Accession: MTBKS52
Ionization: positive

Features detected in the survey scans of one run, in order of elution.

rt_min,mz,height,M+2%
0.05,142.963,1.5e1,-
0.06,111.020,6.1e0,-
0.07,118.943,8.6e0,-
0.08,159.970,1.0e1,-
0.10,102.014,1.1e1,-
0.11,155.008,2.1e1,-
0.11,117.944,2.0e1,-
0.12,114.972,1.1e1,-
0.12,453.776,6.1e0,-
0.13,142.967,2.4e1,-
0.14,102.097,2.3e1,-
0.14,149.958,5.1e0,-
0.16,145.937,2.0e1,-
0.16,140.964,6.1e0,-
0.17,102.011,8.1e0,-
0.19,118.947,1.2e1,-
0.21,186.962,1.8e1,-
0.21,258.906,9.1e0,-
0.22,241.890,7.1e0,-
0.24,128.955,3.0e1,-
0.25,154.967,9.1e0,-
0.25,106.995,5.1e0,-
0.27,102.019,7.1e0,-
0.28,184.991,8.1e0,-
0.29,135.943,8.1e0,-
0.30,182.993,9.1e0,-
0.30,101.966,5.1e0,-
0.30,145.932,1.6e1,-
0.32,143.962,2.2e1,-
0.33,117.936,1.8e1,-
0.33,195.920,6.1e0,-
0.34,100.507,6.1e0,-
0.37,128.952,2.2e1,-
0.37,102.097,1.8e1,-
0.38,158.968,4.9e1,-
0.40,117.940,2.4e1,-
0.40,185.984,1.3e1,-
0.41,135.950,1.1e1,-
0.41,102.015,5.1e0,-
0.42,155.005,2.8e1,-
0.43,236.935,5.1e0,-
0.44,186.959,2.5e1,-
0.47,154.965,6.1e0,-
0.47,149.956,6.1e0,-
0.48,112.972,5.1e0,-
0.49,143.962,2.3e1,-
0.49,118.946,9.1e0,-
0.51,130.974,2.9e1,-
0.52,102.092,1.8e1,-
0.53,158.963,4.4e1,-
0.53,159.973,1.0e1,-
0.53,112.964,7.1e0,-
0.53,107.957,6.1e0,-
0.54,135.946,1.2e1,-
0.55,111.981,6.1e0,-
0.57,241.897,6.1e0,-
0.58,140.998,7.1e0,-
0.59,155.009,2.0e1,-
0.59,118.944,8.1e0,-
0.62,158.969,4.7e1,-
0.62,128.954,2.3e1,-
0.63,182.969,8.1e0,-
0.63,117.939,1.8e1,-
0.65,158.965,3.9e1,-
0.68,146.172,3.2e1,-
0.70,131.039,4.8e1,-
0.70,610.892,4.7e1,-
0.70,214.919,4.2e1,-
0.70,613.891,3.5e1,-
0.70,297.951,3.2e1,-
0.70,152.040,3.0e1,-
0.70,443.877,2.3e1,-
0.70,558.868,1.7e1,-
0.71,100.027,4.9e1,-
0.71,242.005,4.1e1,-
0.71,123.043,4.1e1,-
0.71,441.888,3.5e1,-
0.71,583.900,2.6e1,-
0.71,470.912,2.2e1,-
0.71,115.991,2.2e1,-
0.71,261.038,2.0e1,-
0.71,215.917,2.0e1,-
0.71,368.883,1.6e1,-
0.71,422.878,9.1e0,-
0.71,330.843,5.5e0,-
0.72,112.971,4.6e1,-
0.72,255.949,4.2e1,-
0.72,673.836,3.9e1,-
0.72,752.861,2.5e1,-
0.72,265.938,1.8e1,-
0.73,147.056,4.4e1,-
0.73,186.966,1.3e1,-
0.74,103.563,1.1e1,-
0.78,1117.499,4.5e1,-
0.78,1282.415,4.3e1,-
0.78,1333.394,4.1e1,-
0.78,1461.321,3.6e1,-
0.78,1375.396,3.1e1,-
0.79,947.572,4.6e1,-
0.79,1536.291,4.5e1,-
0.79,1458.322,4.4e1,-
0.79,1120.465,4.2e1,-
0.79,1201.450,3.7e1,-
0.79,1576.258,2.9e1,-
0.79,1074.507,4.5e1,-
0.79,1033.540,4.2e1,-
0.79,1257.433,4.1e1,-
0.85,120.070,4.0e1,-
0.85,131.057,3.4e1,-
0.86,482.978,3.1e1,-
0.86,366.877,1.3e1,-
0.87,215.022,4.0e1,-
0.92,129.058,4.0e1,-
0.93,1750.068,4.6e1,-
0.93,1551.509,3.2e1,-
0.94,686.251,4.2e1,-
0.94,189.046,3.4e1,-
0.94,886.268,2.7e1,-
0.95,696.234,3.7e1,-
0.95,690.210,1.8e1,-
0.96,1054.336,4.8e1,-
0.96,279.053,4.6e1,-
0.96,414.053,3.7e1,-
0.96,542.132,3.6e1,-
0.96,136.068,3.5e1,-
0.96,448.176,3.4e1,-
0.96,664.120,2.7e1,-
0.96,525.661,2.7e1,-
0.96,884.766,2.6e1,-
0.96,1751.557,2.5e1,-
0.96,133.060,2.1e1,-
0.96,542.648,1.7e1,-
0.96,184.077,1.4e1,-
0.96,370.087,3.4e1,-
0.96,174.081,3.2e1,-
0.96,354.108,3.0e1,-
0.96,102.055,2.2e1,-
0.96,143.037,1.9e1,-
0.96,713.694,1.7e1,-
0.97,673.187,4.6e1,-
0.97,414.058,3.8e1,-
0.98,836.137,3.6e1,-
0.98,1201.245,2.6e1,-
0.99,517.009,4.8e1,-
0.99,859.137,3.8e1,-
0.99,455.010,3.0e1,-
0.99,530.068,1.8e1,-
0.99,161.053,6.4e0,-
1.00,838.142,1.8e1,-
1.00,113.964,1.4e1,-
1.00,102.097,1.1e1,-
1.01,163.059,1.7e1,-
1.01,433.028,2.9e1,-
1.03,495.022,3.6e1,-
1.03,497.011,8.4e0,-
1.04,279.048,1.7e1,-
1.04,233.995,1.1e1,-
1.06,134.044,1.7e1,-
1.06,128.957,8.1e0,-
1.07,143.035,1.8e1,-
1.07,102.092,1.4e1,-
1.08,533.075,1.0e1,-
1.08,116.076,9.1e0,-
1.08,171.032,7.1e0,-
1.10,130.048,2.6e1,-
1.10,325.126,1.1e1,-
1.11,322.976,2.3e1,-
1.11,368.999,9.7e0,-
1.11,293.009,7.5e0,-
1.12,159.964,6.1e0,-
1.12,205.956,2.0e1,-
1.13,161.094,7.1e0,-
1.14,148.065,3.1e1,-
1.15,147.082,2.2e1,-
1.15,101.028,9.1e0,-
1.15,486.050,8.1e0,-
1.16,147.078,2.5e1,-
1.16,494.013,9.1e0,-
1.17,185.010,4.9e1,-
1.17,130.054,2.8e1,-
1.17,201.088,6.1e0,-
1.18,435.030,1.0e1,-
1.18,102.061,5.5e0,-
1.18,117.941,6.1e0,-
1.19,102.093,1.1e1,-
1.19,545.062,5.1e0,-
1.20,102.097,1.3e1,-
1.20,186.967,1.1e1,-
1.20,145.960,7.1e0,-
1.20,142.960,5.1e0,-
1.21,143.962,9.1e0,-
1.21,441.042,6.1e0,-
1.21,515.132,5.1e0,-
1.22,265.023,9.5e0,-
1.22,131.039,7.0e0,-
1.23,277.108,4.0e1,-
1.23,113.966,2.9e1,-
1.23,247.054,1.6e1,-
1.25,158.966,2.4e1,-
1.26,136.062,1.4e1,-
1.26,217.949,1.2e1,-
1.27,128.955,2.6e1,-
1.28,148.059,1.8e1,-
1.28,145.971,1.7e1,-
1.29,113.963,2.8e1,-
1.29,104.110,2.1e1,-
1.29,169.993,1.6e1,-
1.29,224.089,6.1e0,-
1.29,357.006,5.1e0,-
1.30,157.017,2.5e1,-
1.30,189.045,2.3e1,-
1.30,308.102,1.7e1,-
1.30,117.938,7.1e0,-
1.31,259.967,1.3e1,-
1.32,167.001,1.8e1,-
1.33,102.096,1.4e1,-
1.33,243.994,5.7e0,-
1.34,141.020,1.8e1,-
1.34,462.994,1.3e1,-
1.34,110.014,5.1e0,-
1.34,257.960,1.2e1,-
1.34,161.045,7.1e0,-
1.35,130.972,1.5e1,-
1.36,461.982,2.1e1,-
1.36,443.971,1.0e1,-
1.37,113.966,2.5e1,-
1.37,143.961,1.2e1,-
1.37,601.088,8.1e0,-
1.38,141.017,2.0e1,-
1.38,185.953,9.1e0,-
1.39,114.972,5.8e0,-
1.40,273.949,1.1e1,-
1.40,245.003,1.0e1,-
1.40,130.968,1.6e1,-
1.40,303.982,1.3e1,-
1.40,231.983,5.2e0,-
1.41,277.042,2.3e1,-
1.41,128.952,1.4e1,-
1.42,104.055,2.4e1,-
1.42,260.969,1.2e1,-
1.44,185.961,9.1e0,-
1.45,257.958,1.3e1,-
1.45,443.955,1.9e1,-
1.47,170.023,2.6e1,-
1.47,464.991,2.4e1,-
1.47,461.001,2.2e1,-
1.47,444.983,2.1e1,-
1.47,134.048,7.1e0,-
1.48,187.029,4.1e1,-
1.48,436.988,1.9e1,-
1.48,123.013,1.8e1,-
1.48,683.924,1.2e1,-
1.48,360.158,8.1e0,-
1.49,148.065,2.0e1,-
1.49,338.595,1.9e1,-
1.49,115.044,1.5e1,-
1.50,175.028,4.9e1,-
1.50,483.012,4.2e1,-
1.50,215.020,3.5e1,-
1.50,263.962,2.1e1,-
1.51,440.004,4.1e1,-
1.51,275.029,2.9e1,-
1.51,127.040,2.3e1,-
1.51,589.081,1.2e1,-
1.51,433.984,1.1e1,-
1.51,109.029,1.0e1,-
1.51,232.999,5.1e0,-
1.52,201.965,3.3e1,-
1.56,148.067,1.2e1,-
1.56,173.044,7.1e0,-
1.56,115.041,5.7e0,-
1.57,187.935,6.1e0,-
1.58,139.972,7.1e0,-
1.59,130.053,3.8e1,-
1.60,297.083,5.1e0,-
1.62,117.943,7.1e0,-
1.62,117.018,6.2e0,-
1.64,143.962,2.2e1,-
1.64,114.969,8.8e0,-
1.64,277.072,8.1e0,-
1.65,130.971,1.9e1,-
1.65,143.041,6.1e0,-
1.67,128.955,2.2e1,-
1.67,514.143,1.3e1,-
1.67,112.963,6.1e0,-
1.70,643.191,1.8e1,-
1.70,117.936,1.1e1,-
1.71,186.965,1.5e1,-
1.71,275.993,1.0e1,-
1.71,290.563,6.1e0,-
1.72,157.021,7.1e0,-
1.73,185.993,7.2e0,-
1.74,409.088,5.1e0,-
1.75,130.052,3.1e1,-
1.75,118.950,8.1e0,-
1.78,158.010,9.7e0,-
1.78,107.959,6.1e0,-
1.81,159.981,8.1e0,-
1.81,182.998,6.1e0,-
1.82,389.005,6.1e0,-
1.83,115.042,1.7e1,-
1.83,128.956,2.6e1,-
1.86,205.125,2.1e1,-
1.87,123.044,3.7e1,-
1.87,229.163,3.1e1,-
1.87,119.052,2.6e1,-
1.87,232.026,1.0e1,-
1.88,147.046,4.9e1,-
1.88,218.958,1.2e1,-
1.88,515.090,6.1e0,-
1.89,213.988,3.3e1,-
1.89,189.956,2.4e1,-
1.89,107.076,7.1e0,-
1.89,152.062,3.2e1,-
1.90,290.154,1.1e1,-
1.91,113.967,4.3e1,-
1.91,158.015,6.1e0,-
1.91,115.966,5.1e0,-
1.94,182.971,6.1e0,-
1.94,104.106,5.1e0,-
1.96,102.090,1.2e1,-
1.96,185.009,9.1e0,-
1.98,121.066,2.5e1,-
1.98,368.021,5.1e0,-
1.99,139.969,9.4e0,-
1.99,100.514,6.1e0,-
2.00,148.060,5.1e0,-
2.01,702.144,1.5e1,-
2.01,153.078,9.1e0,-
2.02,155.004,2.1e1,-
2.04,288.208,1.3e1,-
2.04,116.075,1.3e1,-
2.05,143.961,9.1e0,-
2.05,100.509,7.1e0,-
2.07,185.985,1.3e1,-
2.09,208.048,8.1e0,-
2.10,201.012,5.1e0,-
2.11,111.018,1.9e1,-
2.11,141.002,7.1e0,-
2.11,158.009,1.4e1,-
2.11,191.947,8.1e0,-
2.12,275.990,5.1e0,-
2.14,143.964,8.4e0,-
2.15,102.093,1.8e1,-
2.16,128.954,2.8e1,-
2.16,422.117,2.6e1,-
2.16,111.984,9.1e0,-
2.17,112.963,1.5e1,-
2.17,117.940,7.1e0,-
2.19,155.009,2.3e1,-
2.20,155.003,2.3e1,-
2.20,203.084,1.4e1,-
2.20,139.984,6.1e0,-
2.21,115.961,5.1e0,-
2.22,100.511,6.1e0,-
2.22,156.009,5.1e0,-
2.24,111.024,1.4e1,-
2.24,158.007,1.3e1,-
2.26,160.075,9.2e0,-
2.26,202.958,5.1e0,-
2.27,151.099,1.6e1,-
2.27,139.962,8.1e0,-
2.28,114.971,9.6e0,-
2.29,155.008,2.1e1,-
2.29,115.970,7.1e0,-
2.30,137.965,6.1e0,-
2.31,141.055,6.1e0,-
2.33,128.955,3.0e1,-
2.33,158.005,1.7e1,-
2.33,117.938,8.1e0,-
2.34,111.019,1.2e1,-
2.34,110.023,6.1e0,-
2.35,114.986,6.1e0,-
2.36,374.118,3.8e1,-
2.36,145.932,1.0e1,-
2.36,109.030,9.1e0,-
2.36,112.956,7.1e0,-
2.37,268.114,8.1e0,-
2.38,102.014,7.1e0,-
2.38,130.970,2.9e1,-
2.39,102.094,2.2e1,-
2.40,318.178,1.7e1,-
2.40,158.010,1.5e1,-
2.40,215.148,7.1e0,-
2.41,182.983,1.2e1,-
2.44,329.191,5.1e0,-
2.44,375.196,5.9e0,-
2.45,114.974,1.0e1,-
2.45,102.020,5.3e0,-
2.48,158.006,2.1e1,-
2.48,166.093,6.1e0,-
2.49,111.019,1.5e1,-
2.49,443.162,1.0e1,-
2.51,110.022,8.1e0,-
2.53,115.969,9.1e0,-
2.54,149.057,9.8e0,-
2.54,318.172,6.1e0,-
2.55,155.004,2.4e1,-
2.55,534.226,6.1e0,-
2.55,149.953,9.1e0,-
